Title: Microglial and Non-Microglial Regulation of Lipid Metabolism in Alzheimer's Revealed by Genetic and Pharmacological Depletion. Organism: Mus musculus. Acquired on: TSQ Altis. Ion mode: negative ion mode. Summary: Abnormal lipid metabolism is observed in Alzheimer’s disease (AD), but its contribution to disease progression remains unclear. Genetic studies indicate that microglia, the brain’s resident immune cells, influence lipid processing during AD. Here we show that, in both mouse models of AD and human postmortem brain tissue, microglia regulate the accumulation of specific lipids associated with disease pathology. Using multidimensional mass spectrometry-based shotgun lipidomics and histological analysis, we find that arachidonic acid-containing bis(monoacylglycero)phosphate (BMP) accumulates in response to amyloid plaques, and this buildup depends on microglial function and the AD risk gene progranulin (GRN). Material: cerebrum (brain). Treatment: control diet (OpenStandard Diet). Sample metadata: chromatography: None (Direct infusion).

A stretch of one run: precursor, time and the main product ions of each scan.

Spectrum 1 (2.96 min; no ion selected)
550.486=98
551.525=4
564.430=100
565.456=8
566.281=4
660.337=6
675.500=3
697.583=5

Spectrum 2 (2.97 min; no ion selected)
550.399=73
551.475=14
552.334=3
564.404=100
565.531=34
580.002=11
620.750=4
646.501=3
648.829=6
657.500=3

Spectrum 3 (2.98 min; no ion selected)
550.527=100
551.321=21
564.539=86
565.630=9
579.501=14
580.437=7
634.500=4
646.449=30
680.668=14

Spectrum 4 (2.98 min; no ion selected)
536.618=10
541.500=5
550.459=100
551.501=4
552.583=4
564.387=99
565.453=32
566.575=9
567.751=4
621.667=3
681.251=4

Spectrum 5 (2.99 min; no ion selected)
532.334=7
539.250=3
550.620=35
551.530=18
552.250=9
564.466=100
565.438=6

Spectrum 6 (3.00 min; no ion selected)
541.257=5
550.485=47
551.667=4
552.588=7
553.753=4
564.387=100
565.631=6
580.667=2
646.559=11
666.917=3
674.422=3

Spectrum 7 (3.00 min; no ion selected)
550.518=52
564.487=100
565.434=27
588.251=10
620.667=4
635.583=5
659.417=7

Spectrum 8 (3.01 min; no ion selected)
511.421=6
523.333=4
536.500=5
537.250=8
550.409=100
551.329=9
564.454=65
565.310=48
566.584=15
567.417=4

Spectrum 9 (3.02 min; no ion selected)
550.441=94
551.388=7
564.515=100
565.565=9
587.171=10
593.333=2
609.250=2
646.641=18
648.667=5
650.667=3

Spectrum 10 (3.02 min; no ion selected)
550.441=42
551.492=14
564.475=100
565.473=13
566.586=8
586.917=3
592.500=4
621.587=12
646.833=3
647.466=22
648.582=11

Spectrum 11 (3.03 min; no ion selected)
550.431=42
551.372=6
564.435=100
565.364=15
579.527=2
647.917=4
664.833=2

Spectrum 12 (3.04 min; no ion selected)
550.397=100
551.405=28
564.608=87
565.596=26
616.750=3
617.587=7
646.420=34
672.422=5
683.588=15
